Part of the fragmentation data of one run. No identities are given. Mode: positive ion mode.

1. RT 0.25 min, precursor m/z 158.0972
53.0397 75
55.9354 600
72.9381 109
78.9980 133
90.9485 61
97.0085 578
106.9927 451
111.9689 92
125.0032 999
125.9617 60
128.9514 173
135.9457 77
146.9619 98
158.0971 542

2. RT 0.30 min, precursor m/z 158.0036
53.0396 75
55.9355 499
70.9428 57
72.9381 61
78.9980 152
90.9487 48
97.0085 652
106.9927 473
111.9693 69
125.0032 999
128.9514 120
135.9458 71
146.9617 81
153.9566 49

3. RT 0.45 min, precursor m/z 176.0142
55.9354 461
72.9381 54
78.9980 109
88.9694 72
90.9487 63
97.0085 410
106.9928 490
125.0032 999
128.9514 255
135.9462 119
146.9619 155
153.9563 57
158.0038 250
176.0144 117

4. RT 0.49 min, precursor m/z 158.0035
53.0396 66
55.9354 455
70.9428 44
72.9381 65
78.9979 150
90.9485 43
95.0501 50
97.0084 665
106.9927 464
111.9690 82
125.0032 999
128.9516 114
135.9459 66
146.9622 94

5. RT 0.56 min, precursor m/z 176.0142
55.9354 486
72.9380 55
78.9980 91
88.9693 81
97.0085 451
106.9927 448
125.0031 999
125.9617 50
128.9514 223
135.9458 122
146.9623 159
153.9567 73
158.0035 231
176.0140 152

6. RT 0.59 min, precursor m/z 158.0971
53.0397 70
55.9355 528
72.9381 81
78.9980 134
90.9485 59
97.0085 634
106.9928 485
111.9689 80
125.0032 999
128.9515 153
135.9461 88
146.9619 118
153.9565 58
158.0970 494

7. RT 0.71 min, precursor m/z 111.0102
56.9658 999
61.0406 33
69.9839 96
83.0156 56
87.9945 94
101.0265 132
102.0227 34
106.0054 133
107.0020 47

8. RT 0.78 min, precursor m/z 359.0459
62.9827 242
96.9226 104
112.8964 23
132.0039 133
146.0189 33
199.9906 92
204.0248 61
232.8983 26
255.0343 56
257.0497 37
269.0492 240
287.0602 39
301.0398 56
359.0449 999

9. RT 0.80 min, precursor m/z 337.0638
62.9827 80
132.0038 140
138.0531 42
146.0194 58
164.0298 29
175.0460 48
178.0090 42
203.0773 75
204.0252 158
221.0882 25
233.0519 33
247.0667 25
279.0573 101
337.0628 999

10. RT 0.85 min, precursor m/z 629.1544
62.9828 50
132.0039 117
138.0532 32
146.0197 39
175.0460 32
178.0096 31
203.0773 71
204.0253 119
221.0882 29
233.0520 31
279.0576 75
315.0813 137
337.0627 999
629.1552 313

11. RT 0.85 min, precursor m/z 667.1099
62.0871 48
137.1709 45
227.0526 48
303.0329 51
315.0817 482
331.0556 175
348.3378 61
353.0352 76
375.0184 999
667.1099 938

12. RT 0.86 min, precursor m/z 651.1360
62.9828 106
94.9978 30
132.0040 76
138.0530 42
182.0433 37
199.9920 93
204.0254 41
257.0498 50
269.0491 201
287.0597 70
301.0404 54
315.0809 999
359.0450 547
651.1373 502

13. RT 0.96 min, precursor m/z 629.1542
62.9827 47
132.0037 111
138.0529 30
146.0194 37
175.0454 44
178.0089 24
203.0775 51
204.0251 118
221.0876 30
247.0672 37
279.0577 85
315.0807 159
337.0627 999
629.1537 349

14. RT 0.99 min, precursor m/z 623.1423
56.9658 576
71.9529 59
101.8729 53
125.1083 64
199.0759 78
217.0511 49
225.0554 303
243.0661 304
269.0460 173
287.0562 471
305.0662 199
331.0527 999
518.5038 49
623.1368 593

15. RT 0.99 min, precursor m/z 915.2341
56.9658 124
79.9190 19
199.0758 23
208.7710 19
225.0564 87
243.0665 65
261.0760 19
269.0453 41
287.0558 142
305.0666 59
331.0534 999
339.6980 19
349.0574 32
623.1392 251

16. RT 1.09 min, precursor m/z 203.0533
56.9658 84
60.0454 158
65.0486 53
70.0661 134
72.0455 79
84.0814 62
102.0559 69
105.0703 61
116.0715 133
118.0499 83
152.8116 55
160.0616 83
161.9695 60
203.0527 999

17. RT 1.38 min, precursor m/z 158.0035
53.0397 78
55.9354 61
58.0662 24
70.0661 25
78.9980 128
95.0499 45
97.0085 628
106.9928 450
111.9692 30
112.0765 33
117.9602 22
125.0032 999
141.0190 33
158.0034 26

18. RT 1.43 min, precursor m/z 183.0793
91.0550 65
92.0585 169
95.0502 29
96.0534 74
113.9643 26
119.0499 56
120.0532 284
123.0448 131
124.0482 398
136.0764 144
137.0798 999
148.0482 188
165.0546 17
166.0587 485

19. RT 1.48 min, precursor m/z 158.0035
53.0396 65
55.9354 79
68.9981 45
69.0709 30
70.0014 34
78.9980 121
95.0499 44
97.0084 637
106.9927 460
112.0118 61
112.0765 37
112.1129 41
125.0032 999
140.0066 93

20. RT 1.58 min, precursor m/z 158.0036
53.0396 48
55.9355 117
58.0661 20
70.9428 27
78.9980 136
95.0499 30
97.0085 608
106.9928 460
111.9690 42
112.1130 20
125.0032 999
128.9512 29
141.0186 19
158.0038 20

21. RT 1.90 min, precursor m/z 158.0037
53.0397 77
55.9355 164
70.9428 36
78.9981 160
95.0499 32
97.0085 654
106.9928 504
111.9692 47
112.0768 30
125.0032 999
128.9512 40
135.9460 30
141.0189 36
158.0036 36

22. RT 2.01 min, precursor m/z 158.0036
53.0396 65
55.9354 131
70.9427 25
78.9980 155
95.0500 34
97.0085 500
106.9928 445
111.9691 47
125.0032 999
128.9513 58
135.9462 25
141.0187 22
146.9617 22
153.9561 23

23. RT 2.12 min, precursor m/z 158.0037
53.0396 69
55.9355 167
70.9428 38
78.9980 151
84.0817 40
95.0500 35
97.0085 628
106.9928 463
111.9693 58
125.0032 999
128.9514 29
135.9460 31
141.0195 27
146.9615 33

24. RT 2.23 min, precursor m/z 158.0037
53.0397 69
55.9355 214
70.9428 35
72.9381 34
78.9980 160
95.0502 49
97.0085 664
106.9928 478
111.9692 52
125.0032 999
128.9516 35
135.9460 30
141.0190 26
146.9619 45

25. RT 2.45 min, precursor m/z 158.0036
53.0396 72
55.9355 206
70.9428 32
72.9381 29
78.9981 147
88.9533 26
95.0500 31
97.0085 631
106.9928 498
111.9690 58
125.0032 999
128.9513 60
129.9794 25
146.9620 38

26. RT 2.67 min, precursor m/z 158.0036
53.0396 63
55.9355 231
70.9426 40
72.9382 26
78.9979 147
95.0500 38
97.0085 681
106.9927 467
111.9690 60
125.0031 999
128.9515 64
141.0011 27
146.9615 28
158.0034 26

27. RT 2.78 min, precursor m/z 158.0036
53.0396 61
54.9479 32
55.9354 198
70.9426 42
72.9381 32
78.9979 125
95.0500 33
97.0085 592
106.9927 450
111.9692 64
125.0032 999
128.9512 39
135.9457 33
146.9619 28

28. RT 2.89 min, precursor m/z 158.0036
53.0397 80
55.9355 210
70.9427 36
72.9381 37
78.9980 147
95.0501 38
97.0085 707
106.9927 542
111.9690 77
125.0032 999
128.9513 45
135.9460 34
146.9618 42
158.0038 32

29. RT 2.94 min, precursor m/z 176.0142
55.9355 191
56.0506 32
78.9980 128
88.9694 37
97.0085 513
102.0558 36
106.9928 526
125.0032 999
128.9512 84
135.9459 58
146.9621 80
153.9566 41
158.0035 229
176.0145 123

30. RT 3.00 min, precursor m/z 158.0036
53.0397 59
55.9354 197
70.9427 39
72.9380 29
78.9979 131
95.0499 36
97.0084 614
106.9927 421
107.9514 24
111.9691 66
125.0031 999
128.9512 45
135.9460 26
146.9622 31

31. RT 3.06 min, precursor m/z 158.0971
53.0395 44
55.9354 284
72.9381 56
78.9980 143
95.0500 43
97.0085 609
106.9927 448
111.9691 60
125.0032 999
128.9517 63
135.9460 54
141.0187 47
146.9615 52
158.0970 409

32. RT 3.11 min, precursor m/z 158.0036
53.0397 57
55.9355 204
70.9427 46
72.9381 29
78.9980 144
95.0500 39
97.0085 653
106.9928 491
111.9690 61
112.0765 38
125.0032 999
128.9512 43
146.9618 32
158.0035 27

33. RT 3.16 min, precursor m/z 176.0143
55.9354 203
56.0506 31
72.9382 33
78.9980 145
97.0085 475
102.0559 48
106.9928 467
125.0032 999
128.9514 119
135.9460 66
146.9620 71
153.9566 49
158.0034 244
176.0140 103

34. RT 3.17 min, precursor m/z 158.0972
53.0395 61
55.9354 348
70.9428 46
72.9380 46
78.9980 174
95.0500 48
97.0085 644
106.9927 529
111.9694 63
125.0032 999
128.9514 93
135.9456 59
146.9617 70
158.0970 452

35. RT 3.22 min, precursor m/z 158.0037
53.0397 70
54.9478 41
55.9355 225
70.9427 49
72.9380 35
78.9980 177
95.0501 46
97.0085 656
106.9927 406
111.9694 82
125.0032 999
128.9515 49
135.9459 40
146.9618 34

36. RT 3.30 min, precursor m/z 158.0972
53.0396 65
55.9355 326
70.9427 45
72.9380 41
78.9979 134
95.0499 39
97.0085 680
106.9928 488
111.9690 64
125.0032 999
128.9513 67
135.9460 47
146.9615 62
158.0971 470

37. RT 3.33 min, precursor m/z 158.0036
53.0396 63
55.9355 220
70.9427 45
72.9380 29
78.9980 145
95.0500 47
97.0085 636
106.9927 461
111.9692 71
125.0032 999
128.9512 46
129.9795 27
135.9459 36
146.9620 32

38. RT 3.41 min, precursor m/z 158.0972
53.0396 59
55.9354 300
70.9428 40
72.9381 54
78.9980 170
95.0500 46
97.0084 610
106.9927 462
111.9690 64
125.0032 999
128.9516 60
135.9459 45
146.9614 63
158.0970 397

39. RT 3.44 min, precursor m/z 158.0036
53.0396 76
55.9354 225
70.9428 52
72.9381 35
78.9980 150
88.9534 29
95.0499 40
97.0085 678
106.9928 488
111.9692 79
125.0032 999
128.9516 77
135.9459 29
146.9616 31

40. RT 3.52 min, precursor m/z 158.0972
53.0396 60
55.9355 280
70.9427 44
72.9381 50
78.9980 127
95.0500 34
97.0085 580
106.9927 468
111.9689 72
125.0032 999
128.9512 65
135.9457 49
146.9621 55
158.0971 415

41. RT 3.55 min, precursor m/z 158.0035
53.0397 65
55.9354 211
70.9429 53
72.9381 40
78.9980 147
95.0500 40
97.0085 599
106.9928 453
111.9691 89
125.0032 999
128.9510 51
135.9459 35
146.9619 45
158.0035 27

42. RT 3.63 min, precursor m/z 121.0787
52.5672 62
52.7164 63
69.1774 118
69.1810 70
79.5305 74
94.0741 414
104.0584 999

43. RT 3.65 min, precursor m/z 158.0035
53.0397 58
55.9355 239
70.9428 48
72.9381 41
78.9980 147
90.9487 38
95.0498 43
97.0085 666
106.9927 478
111.9691 82
125.0032 999
128.9515 51
146.9619 34
153.9562 37

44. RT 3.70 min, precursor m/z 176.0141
55.9355 234
72.9382 40
78.9980 132
88.9695 42
90.9490 25
97.0085 473
106.9928 512
125.0032 999
128.9515 114
135.9461 57
146.9619 84
148.0977 38
158.0037 283
176.0144 170

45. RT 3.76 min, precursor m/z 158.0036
53.0396 74
54.9479 32
55.9354 239
70.9428 64
72.9381 33
78.9980 139
95.0499 40
97.0085 672
106.9928 470
111.9690 82
125.0032 999
128.9516 68
129.9793 32
146.9617 37

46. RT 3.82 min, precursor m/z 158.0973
53.0397 82
55.9354 329
72.9381 53
78.9980 159
95.0500 45
97.0085 648
106.9928 478
111.9692 84
125.0032 999
128.9512 70
135.9458 51
146.9622 56
153.9566 44
158.0970 443

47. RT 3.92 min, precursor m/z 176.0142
55.9354 259
72.9382 46
78.9980 110
88.9694 45
97.0084 515
102.0557 46
106.9927 461
125.0032 999
125.9615 60
128.9514 128
135.9461 85
146.9621 94
158.0033 281
176.0134 114

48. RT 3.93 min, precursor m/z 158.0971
53.0396 59
55.9354 292
70.9426 52
78.9980 127
95.0501 44
97.0084 649
106.9927 447
111.9693 75
125.0031 999
128.9514 82
135.9459 46
141.0187 45
146.9617 66
158.0970 443

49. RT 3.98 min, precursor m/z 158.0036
53.0395 64
55.9354 231
70.9427 65
72.9381 41
78.9980 168
95.0500 50
97.0085 666
106.9927 485
111.9691 83
112.0763 31
125.0031 999
128.9515 56
129.9796 32
146.9622 41

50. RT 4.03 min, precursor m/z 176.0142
55.9354 255
72.9381 35
78.9980 107
88.9695 32
97.0084 499
106.9927 479
125.0031 999
128.9513 146
130.0657 29
135.9459 75
146.9620 116
158.0032 250
158.9611 31
176.0139 108

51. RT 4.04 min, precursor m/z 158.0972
53.0397 66
55.9354 339
70.9428 64
72.9380 51
78.9980 155
95.0500 39
97.0085 673
106.9927 473
111.9692 87
125.0031 999
128.9514 83
135.9457 50
146.9619 67
158.0970 431

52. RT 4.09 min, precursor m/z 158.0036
53.0396 61
55.9354 235
70.9428 32
72.9380 34
78.9980 143
95.0501 35
97.0084 673
106.9927 480
111.9690 64
125.0032 999
128.9512 67
129.9798 34
135.9460 38
146.9619 35

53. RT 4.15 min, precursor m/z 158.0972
53.0396 68
55.9354 320
72.9380 53
78.9980 173
95.0499 39
97.0085 666
106.9928 485
111.9688 47
125.0032 999
128.9515 76
135.9457 38
146.9619 47
153.9564 33
158.0970 379

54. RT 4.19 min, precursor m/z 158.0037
53.0396 38
55.9354 156
72.9380 17
78.9980 123
95.0499 17
97.0085 574
106.9927 419
111.9692 22
112.0763 16
125.0032 999
128.9514 41
135.9464 20
146.9620 40
158.0037 22

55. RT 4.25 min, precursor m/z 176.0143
55.9354 135
60.9877 29
78.9980 109
90.9486 21
97.0085 449
106.9927 500
125.0032 999
128.9515 65
135.9455 27
146.9617 25
148.0182 24
148.0973 28
158.0034 258
176.0138 103

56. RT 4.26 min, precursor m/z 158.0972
55.9355 202
72.9381 29
78.9980 145
95.0499 28
97.0085 668
106.9927 454
112.1128 30
125.0032 999
128.9513 53
135.9459 31
141.0189 30
146.9617 30
148.0189 27
158.0971 360

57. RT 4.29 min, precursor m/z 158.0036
53.0396 25
55.9354 142
72.9381 23
78.9979 162
95.0498 24
97.0085 661
106.9927 452
112.0766 25
112.1126 25
125.0032 999
128.9515 29
141.0007 21
146.9619 25
148.0188 29

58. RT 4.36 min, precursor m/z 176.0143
55.9354 99
78.9979 120
97.0085 474
106.9928 518
125.0031 999
128.9517 49
130.0658 37
135.9457 36
146.9619 29
148.0192 46
148.0966 32
158.0035 258
171.0276 30
176.0139 152

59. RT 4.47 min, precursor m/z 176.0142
55.9354 58
56.0505 41
78.9981 140
97.0085 505
102.0560 46
106.9926 572
125.0032 999
128.9511 49
130.0659 43
148.0190 43
148.0975 39
153.9561 30
158.0036 278
176.0150 120

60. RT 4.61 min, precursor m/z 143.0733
69.0345 204
97.0087 97
115.8705 60
120.0242 212
143.0734 999

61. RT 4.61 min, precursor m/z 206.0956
118.0660 90
119.0693 186
131.0688 22
133.0850 67
143.0689 19
144.0784 31
145.0850 140
146.0606 159
147.0640 650
159.0922 19
160.0957 63
171.0643 36
188.0713 28
189.0748 999

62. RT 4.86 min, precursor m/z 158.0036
55.9355 79
78.9980 158
83.0501 27
95.0864 63
97.0085 718
106.9927 471
112.0766 31
112.1130 38
120.0238 31
125.0032 999
130.0087 64
130.0659 42
141.0187 35
148.0188 64

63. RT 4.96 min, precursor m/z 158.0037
55.9354 60
60.9876 22
76.9339 20
78.9979 160
95.0503 21
95.0863 32
97.0084 643
106.9927 463
120.0245 24
125.0032 999
130.0085 52
130.0659 26
141.0190 28
148.0189 72

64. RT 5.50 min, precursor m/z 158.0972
55.9353 57
78.9979 162
95.0497 32
97.0085 737
106.9927 581
112.0764 33
117.9599 41
120.0242 68
125.0032 999
130.0086 79
130.0658 33
141.0187 63
148.0190 108
158.0971 942

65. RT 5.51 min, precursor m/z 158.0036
53.0396 24
55.9352 30
58.0662 23
78.9980 161
97.0085 676
106.9928 473
112.0761 31
117.9601 26
120.0242 74
125.0032 999
130.0085 85
141.0191 38
148.0193 101
158.0032 22

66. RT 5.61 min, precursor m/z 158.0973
55.9354 45
78.9980 180
95.0499 29
97.0085 599
106.9928 404
112.0769 40
112.1127 37
117.9601 22
120.0246 55
125.0033 999
130.0087 94
141.0188 43
148.0190 107
158.0972 849

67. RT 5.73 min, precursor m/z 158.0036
55.9354 48
78.9981 157
95.0863 21
97.0085 627
106.9928 497
112.0766 32
112.1128 30
117.9600 27
120.0243 77
125.0032 999
130.0087 113
141.0186 38
148.0190 128
158.0036 25

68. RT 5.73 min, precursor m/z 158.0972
55.9354 51
78.9980 166
95.0867 26
97.0085 682
106.9928 500
112.0765 42
112.1128 38
117.9599 39
120.0241 90
125.0032 999
130.0082 109
141.0187 50
148.0191 105
158.0971 911

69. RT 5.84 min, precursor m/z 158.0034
55.9354 38
58.0660 23
60.9876 30
78.9980 184
97.0085 674
106.9927 440
112.0761 31
117.9599 22
120.0242 47
125.0032 999
130.0089 95
141.0193 23
148.0188 126
158.0031 34

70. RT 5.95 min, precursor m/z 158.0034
55.9353 34
58.0660 28
78.9980 162
84.0814 23
95.0868 30
97.0085 735
106.9928 464
112.0766 31
120.0246 95
125.0031 999
130.0089 93
141.0187 37
148.0190 135
158.0030 34

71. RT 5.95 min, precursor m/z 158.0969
55.9354 56
68.0056 65
78.9981 152
97.0085 699
106.9927 455
112.0760 25
117.9601 25
120.0240 61
125.0032 999
130.0086 85
140.0718 22
141.0189 72
148.0191 111
158.0971 839

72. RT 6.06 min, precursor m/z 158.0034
55.9354 26
60.9876 23
78.9980 172
95.0790 18
97.0085 599
106.9927 434
112.0765 25
112.1130 21
120.0241 74
125.0032 999
130.0087 103
141.0190 22
148.0193 144
158.0034 39

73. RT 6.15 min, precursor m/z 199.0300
55.9355 121
74.0974 401
78.9981 127
97.0085 399
100.0763 72
106.9927 590
125.0032 999
128.9517 83
130.0088 91
135.9466 41
146.9620 40
148.0194 85
158.0035 576
176.0140 221

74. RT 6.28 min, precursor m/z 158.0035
58.0662 24
60.9877 23
78.9979 136
95.0865 18
97.0085 609
106.9928 504
112.0765 40
112.1132 28
120.0242 78
125.0032 999
130.0089 93
141.0184 37
148.0190 149
158.0037 43

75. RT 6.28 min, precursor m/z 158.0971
55.9354 55
56.0504 25
78.9980 141
97.0085 762
106.9928 445
112.0762 29
117.9603 25
120.0243 86
125.0032 999
130.0086 111
130.0664 28
141.0191 64
148.0189 153
158.0972 903

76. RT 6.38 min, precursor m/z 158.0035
53.0395 33
55.9354 32
58.0661 24
78.9981 156
95.0501 19
97.0085 676
106.9927 491
112.0764 24
120.0241 64
125.0032 999
130.0082 130
141.0190 29
143.0730 25
148.0188 145

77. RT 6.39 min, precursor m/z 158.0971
55.9354 46
58.0663 21
70.0661 28
72.0819 22
78.9979 146
97.0085 627
106.9928 465
117.9600 27
120.0243 65
125.0032 999
130.0085 94
141.0189 88
148.0191 102
158.0970 837

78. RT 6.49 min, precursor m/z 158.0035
55.9354 37
58.0660 19
60.9876 18
78.9980 139
97.0085 639
106.9928 409
112.0769 20
112.1127 17
120.0241 57
125.0032 999
130.0086 115
141.0192 28
148.0190 102
158.0033 34

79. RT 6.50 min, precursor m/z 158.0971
55.9354 47
58.0661 37
72.0454 26
78.9980 126
95.0864 29
97.0085 715
106.9927 475
112.0764 36
120.0242 66
125.0032 999
130.0087 155
141.0186 46
148.0191 133
158.0971 866

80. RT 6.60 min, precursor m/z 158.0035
55.9355 23
56.0504 21
58.0663 23
78.9980 186
97.0085 677
106.9928 476
112.1128 28
120.0242 61
125.0032 999
130.0082 105
130.0660 21
141.0188 26
148.0190 124
158.0031 29

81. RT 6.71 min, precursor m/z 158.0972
55.9354 61
58.0660 30
76.9338 32
78.9980 195
97.0084 646
106.9928 431
112.0768 26
117.9607 24
120.0242 67
125.0032 999
130.0086 108
141.0187 61
148.0192 152
158.0970 833

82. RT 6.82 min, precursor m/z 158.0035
55.9355 36
57.0710 19
58.0662 23
78.9980 165
97.0085 807
106.9928 520
112.0761 20
112.1126 21
120.0241 92
125.0032 999
130.0085 91
141.0189 50
148.0190 170
158.0031 43

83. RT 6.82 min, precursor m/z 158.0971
55.9354 35
76.9338 36
78.9980 180
97.0085 707
106.9928 457
112.0762 30
112.1128 33
117.9600 46
120.0241 74
125.0032 999
130.0085 100
141.0189 83
148.0190 142
158.0971 828

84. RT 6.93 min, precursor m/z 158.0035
55.9354 41
58.0660 27
78.9980 209
97.0085 714
106.9927 412
112.0762 48
112.1128 33
120.0243 97
125.0032 999
130.0087 83
141.0187 37
148.0190 129

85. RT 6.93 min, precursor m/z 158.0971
55.9354 63
68.9950 26
78.9981 121
97.0085 789
106.9928 500
112.0764 31
117.9600 23
120.0244 85
125.0032 999
130.0086 137
135.9701 25
141.0189 80
148.0192 144
158.0971 915

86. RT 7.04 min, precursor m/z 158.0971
55.9353 33
76.9339 21
78.9980 168
84.0817 23
97.0085 678
106.9927 483
112.0763 37
117.9602 30
120.0240 48
125.0032 999
130.0084 123
141.0187 66
148.0192 157
158.0971 905

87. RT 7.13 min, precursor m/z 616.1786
80.9704 26
240.8273 27
477.8236 32
483.1292 80
497.1438 119
498.1521 504
557.1658 670
616.1785 999

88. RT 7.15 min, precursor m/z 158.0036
53.0395 21
55.9354 39
78.9980 154
97.0085 682
106.9927 487
112.0765 28
112.1132 35
117.9604 22
120.0240 88
125.0032 999
130.0085 135
141.0185 35
148.0191 143
158.0036 23

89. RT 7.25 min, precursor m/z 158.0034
55.9354 38
58.0661 24
78.9981 146
91.0621 23
97.0085 709
106.9928 481
112.0764 31
120.0243 86
125.0032 999
130.0085 103
130.0651 27
141.0186 29
148.0190 165
158.0047 31

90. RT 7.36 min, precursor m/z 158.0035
78.9980 177
84.0816 23
97.0085 693
106.9927 435
112.0762 38
112.1131 23
120.0242 96
125.0032 999
130.0081 105
130.0651 26
141.0189 37
142.1837 21
148.0192 167
158.0026 24

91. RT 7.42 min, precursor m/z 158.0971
55.9354 58
56.0504 29
76.9337 25
78.9979 142
97.0085 649
106.9928 478
112.0765 45
117.9600 40
120.0246 70
125.0032 922
130.0086 115
141.0186 95
148.0193 160
158.0971 999

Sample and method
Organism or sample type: Mus musculus domesticus
Mass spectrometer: Q Exactive
Study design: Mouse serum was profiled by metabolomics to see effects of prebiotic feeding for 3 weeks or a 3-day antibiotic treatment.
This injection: material: serum
Title: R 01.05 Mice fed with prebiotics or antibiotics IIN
